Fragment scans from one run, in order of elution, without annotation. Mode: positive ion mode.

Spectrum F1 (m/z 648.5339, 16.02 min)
mass_to_charge = { 250.1351, 252.1761, 296.2008, 339.3111, 377.3414, 412.4237, 430.4333, 470.4233, 482.3479, 498.5225, 507.5764, 512.4789, 524.4885, 536.4404, 538.4580, 552.4995, 566.5613, 591.4130, 592.4664, 606.6264, 630.5679, 631.5305 };
relInt = { 20, 6, 7, 6, 9, 5, 6, 7, 5, 6, 10, 5, 8, 10, 9, 6, 5, 6, 67, 13, 100, 9 };

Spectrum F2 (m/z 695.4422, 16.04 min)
mass_to_charge = { 237.1480, 260.2362, 322.2119, 347.1762, 403.2365, 453.1811, 471.1921, 479.2325, 509.2433, 527.2546, 535.2960, 565.3060, 583.3173, 591.3587, 639.3795, 647.4205, 677.5931, 695.4410 };
relInt = { 4, 3, 2, 5, 2, 3, 11, 3, 9, 29, 20, 4, 81, 41, 100, 34, 4, 40 };

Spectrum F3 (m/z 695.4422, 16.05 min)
mass_to_charge = { 565.3659, 583.4012, 621.4764, 639.4714, 647.5086, 648.2772, 676.7769, 677.6318 };
relInt = { 4, 10, 8, 75, 100, 3, 7, 20 };

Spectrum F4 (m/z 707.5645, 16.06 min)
mass_to_charge = { 132.1015, 184.0730, 185.1646, 186.1487, 199.1803, 213.1595, 227.1752, 231.1700, 364.3203, 376.3925, 382.3308, 408.3828, 436.4143, 449.4095, 477.4040, 494.4339, 495.4179, 577.5281, 591.5451, 605.5602, 665.5817, 689.5120 };
relInt = { 5, 9, 23, 4, 10, 9, 5, 31, 9, 4, 6, 7, 8, 100, 67, 3, 3, 4, 21, 21, 18, 5 };

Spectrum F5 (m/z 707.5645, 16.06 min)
mass_to_charge = { 213.0978, 231.1202, 344.2424, 477.4262, 495.4769, 576.5383, 590.5079, 594.4796, 595.2946, 608.4888, 619.5052, 633.6124, 639.3506, 647.6161, 665.6540, 671.6688, 679.6093, 688.7390, 689.6254 };
relInt = { 2, 19, 12, 14, 4, 14, 7, 100, 2, 60, 3, 8, 2, 9, 9, 2, 6, 7, 27 };

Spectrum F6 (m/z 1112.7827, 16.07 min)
mass_to_charge = { 479.4039, 592.4811, 593.4382, 625.5311, 626.4464, 627.4720, 643.4246, 644.4355, 645.4435, 661.4838, 662.4609, 663.4366, 766.7505, 946.6763, 947.7240, 965.6313, 1094.8805 };
relInt = { 2, 4, 3, 2, 3, 4, 19, 46, 28, 39, 100, 72, 2, 2, 7, 4, 46 };

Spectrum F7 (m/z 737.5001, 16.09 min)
mass_to_charge = { 380.3180, 411.3787, 439.3995, 595.6315, 596.5296, 622.6635, 623.7131, 637.6246, 645.7144, 647.7476, 648.6130, 649.6072, 677.7267, 679.5722, 691.7889, 700.6928, 701.6444, 705.7816, 709.6357, 718.6807, 719.6016, 720.5870 };
relInt = { 5, 5, 4, 4, 8, 3, 4, 4, 4, 3, 5, 3, 4, 7, 7, 4, 14, 3, 4, 39, 100, 7 };

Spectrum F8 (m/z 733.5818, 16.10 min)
mass_to_charge = { 213.1334, 231.1549, 344.2708, 503.4829, 521.4852, 592.6075, 602.5612, 616.6184, 620.5093, 621.2384, 634.5181, 659.6619, 705.6329, 714.6806, 715.6304 };
relInt = { 2, 14, 10, 15, 3, 2, 14, 6, 100, 3, 43, 2, 5, 4, 15 };

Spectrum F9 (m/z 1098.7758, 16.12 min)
mass_to_charge = { 592.4780, 606.4597, 625.5421, 639.4880, 643.4254, 657.4396, 660.8555, 661.5223, 662.6440, 675.4316, 679.4583, 766.8333, 838.6312, 898.7845, 915.7764, 933.7391, 1030.8064, 1054.8314, 1062.8427, 1066.8625, 1070.8416, 1080.9447 };
relInt = { 8, 4, 4, 4, 58, 38, 5, 100, 3, 74, 3, 9, 3, 6, 5, 7, 3, 4, 6, 4, 3, 55 };

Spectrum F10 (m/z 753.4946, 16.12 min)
mass_to_charge = { 411.3359, 441.3976, 459.3176, 474.5115, 514.4023, 515.4121, 648.6926, 649.6108, 693.6863, 695.5475, 707.6082, 708.6250, 709.7710, 710.8705, 717.1285, 717.8674, 718.6932, 721.6733, 725.6353, 734.8331, 735.6633, 736.5857 };
relInt = { 5, 9, 6, 7, 6, 4, 4, 6, 4, 7, 9, 30, 4, 3, 7, 9, 4, 6, 6, 50, 100, 13 };

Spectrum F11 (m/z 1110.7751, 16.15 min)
mass_to_charge = { 592.3196, 625.3876, 629.4525, 643.4105, 647.3959, 661.4103, 945.7508, 1052.8707, 1092.8940 };
relInt = { 6, 7, 2, 50, 4, 100, 3, 6, 23 };

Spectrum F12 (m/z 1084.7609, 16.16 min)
mass_to_charge = { 592.4332, 611.4229, 625.4847, 629.4705, 643.5300, 647.3707, 661.4114, 662.0390, 901.7507, 919.7287, 1048.9504, 1052.9512, 1057.0941, 1066.9176, 1067.9712 };
relInt = { 4, 3, 4, 18, 39, 42, 100, 2, 3, 5, 2, 3, 2, 33, 2 };

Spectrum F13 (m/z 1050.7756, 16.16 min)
mass_to_charge = { 558.4146, 591.4683, 609.4442, 627.4729, 645.5514, 901.7391, 919.7438, 937.8041, 1032.8481 };
relInt = { 4, 4, 37, 100, 3, 3, 8, 2, 28 };

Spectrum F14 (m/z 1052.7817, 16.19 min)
mass_to_charge = { 558.4168, 559.4094, 560.4995, 592.4152, 593.4761, 609.4287, 610.4378, 611.4281, 627.4688, 628.4717, 629.4576, 646.5280, 840.8359, 903.7941, 921.7581, 939.6294, 1034.8208, 1035.6863 };
relInt = { 3, 6, 3, 5, 2, 20, 40, 26, 44, 100, 73, 2, 2, 3, 5, 2, 47, 3 };

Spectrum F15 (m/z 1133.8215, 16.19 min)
mass_to_charge = { 1065.7087, 1089.9586, 1115.9200 };
relInt = { 21, 29, 100 };

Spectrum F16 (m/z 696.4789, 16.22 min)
mass_to_charge = { 367.3451, 583.2091, 584.3995, 604.7398, 622.5996, 633.5569, 639.4884, 640.4969, 648.5007, 653.7755, 660.7158, 677.7527, 678.6893, 679.5324 };
relInt = { 4, 2, 5, 3, 4, 2, 12, 53, 37, 2, 8, 19, 79, 100 };

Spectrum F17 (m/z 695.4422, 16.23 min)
mass_to_charge = { 95.0849, 109.1009, 135.1165, 149.1321, 237.1483, 275.2717, 293.2830, 347.1763, 367.3214, 471.1924, 509.2433, 527.2551, 535.2958, 565.3032, 583.3171, 591.3596, 639.3793, 647.4203, 653.5814, 676.5822, 677.5941, 695.4402 };
relInt = { 3, 3, 4, 3, 4, 3, 9, 9, 4, 18, 6, 25, 10, 4, 83, 14, 100, 11, 10, 4, 7, 32 };

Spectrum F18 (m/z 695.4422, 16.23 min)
mass_to_charge = { 367.3176, 385.4287, 565.4197, 583.4191, 603.5801, 621.5157, 637.7196, 639.4520, 647.4924, 653.6586, 659.6524, 676.6672, 677.6290, 678.4337 };
relInt = { 8, 2, 2, 12, 4, 8, 2, 100, 65, 3, 3, 18, 54, 4 };

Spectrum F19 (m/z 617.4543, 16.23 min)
mass_to_charge = { 291.1382, 353.3214, 409.3141, 425.3084, 477.3888, 479.3991, 481.3669, 493.3900, 531.4568, 533.5388, 547.4349, 548.8181, 549.4436, 550.0563, 561.3776, 599.5180 };
relInt = { 2, 3, 11, 8, 2, 2, 13, 14, 3, 4, 3, 7, 100, 4, 2, 21 };

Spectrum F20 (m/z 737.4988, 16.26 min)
mass_to_charge = { 227.1895, 228.2595, 255.2084, 256.2159, 380.3356, 556.6398, 557.6622, 564.6158, 574.5905, 582.5860, 583.3870, 595.5394, 596.5742, 606.5424, 624.6282, 691.7433, 700.7255, 701.6733, 702.6505, 718.7194, 719.6480, 720.5732 };
relInt = { 18, 3, 29, 6, 4, 7, 4, 4, 6, 100, 3, 9, 33, 3, 4, 3, 3, 11, 4, 32, 94, 9 };

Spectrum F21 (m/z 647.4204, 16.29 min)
mass_to_charge = { 379.3440, 423.2196, 479.2890, 480.2950, 535.3350, 536.4012, 579.3576, 591.4465, 592.4650, 601.6432, 605.6378, 611.7189, 619.5326, 628.5996, 629.5538, 630.4731 };
relInt = { 4, 14, 45, 6, 58, 6, 5, 100, 4, 3, 9, 5, 4, 19, 66, 4 };

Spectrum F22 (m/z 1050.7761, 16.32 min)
mass_to_charge = { 558.4549, 591.3513, 609.4187, 627.4092, 645.5013, 901.8179, 919.7130, 1032.8088 };
relInt = { 7, 3, 37, 100, 3, 3, 6, 28 };

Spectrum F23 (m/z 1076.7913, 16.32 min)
mass_to_charge = { 173.1281, 201.1228, 296.1960, 310.2118, 314.2070, 397.2421, 409.2791, 422.3990, 427.2910, 450.3917, 478.3006, 496.3122, 514.3215, 519.4145, 537.4229, 581.4028, 586.4899, 591.3851, 604.5035, 609.3963, 627.4091, 632.4978 };
relInt = { 24, 34, 34, 20, 33, 26, 16, 45, 19, 27, 20, 34, 17, 78, 22, 18, 17, 48, 59, 100, 24, 35 };

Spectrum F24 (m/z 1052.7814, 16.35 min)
mass_to_charge = { 558.3813, 559.3885, 560.4119, 592.5027, 593.4155, 609.4263, 610.4200, 611.4537, 627.4208, 628.4877, 629.4832, 646.4764, 840.8900, 903.7023, 921.8325, 939.7784, 1034.8182, 1035.7780 };
relInt = { 4, 6, 2, 5, 3, 17, 39, 28, 49, 100, 84, 4, 2, 3, 8, 2, 59, 2 };

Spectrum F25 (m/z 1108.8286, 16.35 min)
mass_to_charge = { 90.9251, 153.9457, 278.7382, 346.7275, 363.8073, 419.3889, 460.8022, 478.2964, 591.3909, 599.3967, 609.3968, 624.4972, 627.4041, 651.8206, 910.2260, 1000.6834, 1001.7351 };
relInt = { 14, 16, 19, 20, 17, 18, 16, 20, 44, 19, 100, 20, 30, 19, 18, 21, 20 };

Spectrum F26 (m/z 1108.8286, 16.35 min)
mass_to_charge = { 609.3821, 627.4208, 1050.2340, 1050.8733, 1051.7017, 1090.8615 };
relInt = { 4, 27, 11, 100, 2, 4 };

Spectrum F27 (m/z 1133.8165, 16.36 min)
mass_to_charge = { 1065.8115, 1097.9196, 1101.9504, 1116.0012 };
relInt = { 9, 11, 11, 100 };

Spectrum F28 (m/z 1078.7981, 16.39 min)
mass_to_charge = { 479.3597, 558.3787, 559.4414, 560.4066, 591.3722, 592.4045, 593.5128, 609.4148, 610.4564, 611.4667, 627.5045, 628.4507, 629.4329, 646.5911, 928.9413, 946.7996, 947.7960, 1060.8411 };
relInt = { 2, 2, 2, 4, 3, 4, 5, 21, 44, 26, 46, 100, 68, 3, 2, 2, 9, 46 };

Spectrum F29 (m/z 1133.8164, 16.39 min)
mass_to_charge = { 610.5187, 627.4430, 628.4554, 1059.7230, 1076.9730, 1077.8700, 1078.6880, 1117.9183 };
relInt = { 2, 12, 15, 2, 13, 100, 2, 4 };

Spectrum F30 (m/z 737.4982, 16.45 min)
mass_to_charge = { 283.2582, 380.3742, 411.3958, 439.3714, 556.6178, 564.5887, 582.5656, 595.5898, 596.5590, 648.7516, 669.4817, 677.6555, 679.5482, 681.4539, 691.5865, 700.7070, 701.6526, 705.6028, 709.6794, 718.6386, 719.6341, 720.5720 };
relInt = { 3, 11, 4, 6, 3, 3, 68, 9, 17, 3, 4, 3, 16, 3, 4, 4, 15, 4, 3, 49, 100, 8 };

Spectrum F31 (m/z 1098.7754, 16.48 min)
mass_to_charge = { 592.3862, 625.4553, 643.4164, 657.3985, 661.4052, 675.4277, 915.8683, 933.7628, 967.8400, 985.9937, 1054.9219, 1080.8445 };
relInt = { 4, 5, 50, 12, 100, 24, 3, 4, 2, 3, 3, 27 };

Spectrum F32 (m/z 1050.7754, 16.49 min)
mass_to_charge = { 173.1279, 201.1228, 296.1967, 314.2075, 396.3818, 397.2405, 424.3767, 427.2811, 468.3259, 493.3987, 496.3107, 510.3329, 511.4097, 549.2775, 560.4843, 578.4885, 591.3860, 606.4770, 609.3970, 624.4968, 627.4034, 1050.7759 };
relInt = { 5, 10, 12, 13, 13, 9, 10, 5, 5, 36, 11, 6, 7, 5, 9, 29, 19, 9, 34, 6, 7, 100 };

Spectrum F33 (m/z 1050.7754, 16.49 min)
mass_to_charge = { 496.2664, 558.4280, 591.3821, 609.3964, 613.5510, 627.4224, 645.5389, 901.6722, 919.7646, 992.8727, 1014.6838, 1018.7624, 1032.8447, 1033.9836 };
relInt = { 4, 3, 5, 42, 2, 100, 3, 3, 6, 6, 4, 3, 37, 3 };

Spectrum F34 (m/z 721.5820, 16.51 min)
mass_to_charge = { 227.1292, 245.1697, 358.2796, 477.4796, 495.4649, 580.6411, 590.5234, 608.5514, 619.5566, 693.6899, 702.8564, 703.6710 };
relInt = { 2, 10, 8, 9, 2, 3, 15, 100, 3, 4, 3, 10 };

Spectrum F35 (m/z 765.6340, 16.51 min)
mass_to_charge = { 376.3927, 435.4298, 436.4138, 439.4243, 465.4039, 481.4354, 587.5504, 601.5651, 605.5603, 623.5710, 647.5698, 705.6142, 723.6233, 765.6338 };
relInt = { 13, 11, 27, 8, 2, 8, 3, 3, 100, 23, 4, 3, 24, 11 };

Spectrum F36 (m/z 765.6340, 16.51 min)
mass_to_charge = { 605.6493, 629.6297, 647.6212, 665.6361, 705.6854, 723.7030, 747.5815 };
relInt = { 11, 22, 100, 61, 4, 45, 48 };

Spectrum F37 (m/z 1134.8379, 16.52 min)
mass_to_charge = { 609.4980, 627.4691, 1058.8210, 1076.9061, 1116.9210 };
relInt = { 3, 28, 3, 100, 8 };

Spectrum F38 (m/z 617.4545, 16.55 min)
mass_to_charge = { 353.3412, 409.3308, 425.3128, 481.4117, 493.3687, 531.5134, 533.4746, 549.4448, 581.5637, 599.4849 };
relInt = { 4, 4, 4, 6, 9, 3, 5, 100, 2, 27 };

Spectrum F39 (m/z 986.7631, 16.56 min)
mass_to_charge = { 967.8698, 968.8383, 969.9078 };
relInt = { 23, 100, 33 };

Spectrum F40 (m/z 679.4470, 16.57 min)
mass_to_charge = { 493.2490, 495.2649, 549.3113, 551.3271, 605.3737, 661.4364, 661.5962 };
relInt = { 20, 11, 93, 8, 100, 37, 2 };

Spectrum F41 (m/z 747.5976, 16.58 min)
mass_to_charge = { 245.1208, 358.2277, 503.4269, 521.4049, 606.5685, 616.4769, 634.4946, 635.2171, 719.5930, 729.6221 };
relInt = { 9, 6, 10, 3, 2, 14, 100, 2, 4, 11 };

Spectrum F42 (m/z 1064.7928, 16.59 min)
mass_to_charge = { 572.3798, 591.3521, 609.2550, 623.4362, 627.4179, 641.4341, 733.6081, 804.6542, 873.6705, 916.0045, 926.8325, 928.7675, 933.8274, 995.6762, 996.7308, 1006.8295, 1020.9156, 1028.8936, 1032.7867, 1046.0974, 1046.8298, 1047.7498 };
relInt = { 8, 4, 21, 17, 100, 64, 4, 4, 3, 5, 6, 4, 15, 6, 6, 4, 5, 11, 5, 4, 85, 17 };

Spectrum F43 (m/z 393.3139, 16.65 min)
mass_to_charge = { 109.0874, 171.0919, 199.0391, 211.0507, 213.1706, 215.1168, 225.0994, 227.1636, 249.1860, 251.1832, 265.1427, 267.1318, 268.1272, 269.1084, 283.1523, 291.1618, 295.2252, 297.2419, 309.1700, 323.3024, 335.2596, 375.2954 };
relInt = { 3, 4, 9, 9, 3, 3, 3, 3, 3, 7, 3, 34, 100, 33, 9, 5, 3, 6, 13, 5, 22, 30 };

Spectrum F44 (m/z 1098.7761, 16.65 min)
mass_to_charge = { 592.5253, 606.5473, 625.5138, 629.5170, 639.3849, 643.4766, 647.5452, 657.4788, 661.4752, 675.4506, 679.5108, 693.5978, 915.9523, 933.8936, 1080.8785 };
relInt = { 5, 2, 6, 4, 4, 51, 8, 29, 100, 59, 4, 2, 2, 6, 39 };

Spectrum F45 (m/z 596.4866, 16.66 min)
mass_to_charge = { 540.4984, 550.3858, 560.5784, 561.5342, 564.5557, 577.5930, 578.5466, 579.5033 };
relInt = { 2, 3, 7, 2, 3, 9, 100, 13 };

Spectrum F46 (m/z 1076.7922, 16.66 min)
mass_to_charge = { 558.4356, 591.3699, 609.4134, 613.6102, 627.3957, 639.6091, 645.5728, 653.5713, 798.4717, 864.7504, 927.7905, 940.7234, 945.7275, 963.7130, 1018.8456, 1032.9608, 1040.6782, 1044.7997, 1058.7408, 1059.5911 };
relInt = { 4, 5, 44, 2, 100, 3, 3, 3, 2, 3, 4, 2, 6, 2, 7, 3, 6, 2, 64, 6 };

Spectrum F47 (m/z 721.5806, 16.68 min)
mass_to_charge = { 227.2199, 245.1262, 358.2875, 477.4795, 495.3477, 590.5168, 608.5027, 619.5136, 633.6402, 653.4591, 679.6545, 685.4608, 693.6893, 702.6190, 703.5909, 704.5725 };
relInt = { 3, 13, 8, 10, 3, 15, 100, 8, 3, 3, 3, 3, 4, 5, 27, 2 };

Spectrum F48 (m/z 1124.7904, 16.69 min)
mass_to_charge = { 526.2600, 592.4163, 606.4647, 625.3669, 628.8987, 639.5255, 643.4069, 657.4218, 661.4045, 662.1667, 675.4377, 679.4471, 693.4338, 846.5755, 941.9020, 959.7759, 1067.0248, 1088.8726, 1106.8445 };
relInt = { 2, 5, 4, 7, 3, 6, 59, 37, 100, 2, 80, 3, 2, 2, 4, 5, 8, 2, 45 };

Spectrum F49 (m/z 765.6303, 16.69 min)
mass_to_charge = { 95.0851, 135.1168, 173.0914, 184.0732, 335.2942, 376.3929, 435.4302, 436.4142, 439.4249, 450.4303, 465.4054, 481.4354, 587.5492, 601.5666, 605.5610, 619.5757, 623.5712, 637.5876, 647.5717, 705.6522, 723.6238, 765.6417 };
relInt = { 3, 3, 2, 5, 2, 21, 15, 37, 15, 4, 3, 9, 3, 4, 100, 63, 22, 10, 2, 13, 34, 18 };

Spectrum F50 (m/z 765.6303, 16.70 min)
mass_to_charge = { 353.3135, 395.3547, 409.3715, 427.4541, 605.6740, 619.7083, 623.6373, 629.6556, 643.6507, 647.6934, 661.7016, 665.6503, 679.6520, 705.7101, 706.6116, 707.5745, 723.7327, 729.6423, 733.6943, 746.9109, 747.7203, 748.7166 };
relInt = { 6, 10, 9, 5, 9, 6, 2, 17, 11, 76, 54, 49, 22, 19, 3, 4, 57, 5, 2, 14, 100, 3 };

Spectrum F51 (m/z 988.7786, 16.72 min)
mass_to_charge = { 970.0801, 970.9717 };
relInt = { 66, 100 };

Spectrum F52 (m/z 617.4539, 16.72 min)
mass_to_charge = { 177.0172, 291.1589, 353.3078, 359.2278, 409.3081, 425.2790, 477.4793, 481.3455, 493.3454, 531.4658, 533.4811, 547.4590, 549.4051, 561.4699, 581.5193, 599.5242 };
relInt = { 4, 4, 3, 2, 13, 9, 3, 13, 14, 3, 4, 3, 100, 3, 2, 33 };

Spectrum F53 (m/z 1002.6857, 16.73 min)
mass_to_charge = { 278.0825, 424.2662, 691.1202, 723.8614, 856.7744, 908.7682, 926.7931, 934.8465, 944.7928, 948.7925, 949.8878, 956.8738, 958.8336, 966.7671, 967.7245, 969.9923, 970.7918, 971.7426, 974.9722, 983.9432, 984.7900, 985.7321 };
relInt = { 14, 6, 3, 3, 13, 3, 6, 4, 13, 3, 5, 3, 4, 14, 13, 5, 10, 5, 3, 30, 100, 19 };

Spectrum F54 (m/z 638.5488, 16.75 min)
mass_to_charge = { 132.0260, 146.1910, 580.4438, 582.3743, 602.6299, 606.6934, 619.6769, 620.6010, 621.6081 };
relInt = { 100, 4, 3, 5, 4, 3, 9, 45, 6 };

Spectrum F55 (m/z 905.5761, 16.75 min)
mass_to_charge = { 567.2593, 595.2538, 626.2719, 627.2803, 905.5743 };
relInt = { 49, 3, 47, 100, 44 };

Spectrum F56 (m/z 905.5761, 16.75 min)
mass_to_charge = { 567.3094, 626.3690, 627.3148, 628.2094, 887.7399 };
relInt = { 23, 11, 100, 5, 9 };

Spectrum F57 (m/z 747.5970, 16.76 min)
mass_to_charge = { 227.1262, 245.1436, 353.3284, 358.2426, 409.3262, 503.4503, 521.5021, 606.4794, 616.5610, 633.9610, 634.5773, 635.2102, 659.5803, 705.7538, 711.7759, 719.6871, 728.6854, 729.6553 };
relInt = { 2, 11, 2, 7, 4, 11, 3, 4, 15, 13, 100, 3, 4, 2, 2, 3, 3, 20 };

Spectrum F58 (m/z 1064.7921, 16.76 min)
mass_to_charge = { 496.4302, 558.4232, 591.5383, 605.4390, 609.4395, 623.5398, 627.4618, 641.4812, 645.5180, 915.7153, 918.6261, 933.7538, 951.8993, 1028.8141, 1046.8348, 1047.7281 };
relInt = { 2, 6, 4, 2, 43, 14, 100, 38, 3, 5, 2, 8, 2, 3, 45, 3 };

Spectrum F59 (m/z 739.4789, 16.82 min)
mass_to_charge = { 184.1159, 380.4199, 381.3546, 411.4576, 482.4827, 583.6664, 584.6046, 647.5323, 663.5930, 679.7126, 680.8108, 681.7023, 683.5291, 685.8025, 693.7399, 702.7443, 703.6895, 704.7608, 707.2418, 720.6475, 721.6443, 722.5771 };
relInt = { 4, 5, 8, 5, 3, 19, 13, 12, 6, 5, 5, 47, 3, 3, 5, 6, 14, 4, 6, 59, 100, 8 };

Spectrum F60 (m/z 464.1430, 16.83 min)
mass_to_charge = { 97.1005, 101.8679, 141.8124, 147.0657, 149.0439, 151.0429, 156.9918, 184.1503, 204.8043, 224.2383, 236.2364, 311.1505, 341.0173, 342.0175, 343.0144, 359.0291, 361.0264, 378.0671, 387.0927, 405.3041, 431.0843, 460.8344 };
relInt = { 5, 4, 4, 8, 10, 8, 5, 5, 4, 6, 24, 5, 17, 17, 100, 6, 41, 5, 5, 15, 25, 4 };

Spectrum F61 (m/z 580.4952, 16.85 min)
mass_to_charge = { 95.0847, 109.1009, 120.9951, 139.0057, 157.0161, 281.2468, 284.2942, 310.3076, 324.2900, 562.5001, 562.5731 };
relInt = { 6, 3, 18, 100, 62, 9, 2, 3, 9, 6, 8 };

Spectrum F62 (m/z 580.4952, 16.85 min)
mass_to_charge = { 353.2088, 367.1896, 561.7420, 562.8649, 563.5349 };
relInt = { 13, 4, 6, 38, 100 };

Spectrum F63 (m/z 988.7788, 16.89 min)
mass_to_charge = { 970.9017 };
relInt = { 100 };

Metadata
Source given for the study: soil microbial community
Mass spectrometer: LTQ Orbitrap Velos Pro
This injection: method: LC-MS/MS positive mode, reversed-phase lipidomics; time: 20 min after wet-up; material: arid grassland soil; treatment: rewetting with water to 19% gravimetric water
Title: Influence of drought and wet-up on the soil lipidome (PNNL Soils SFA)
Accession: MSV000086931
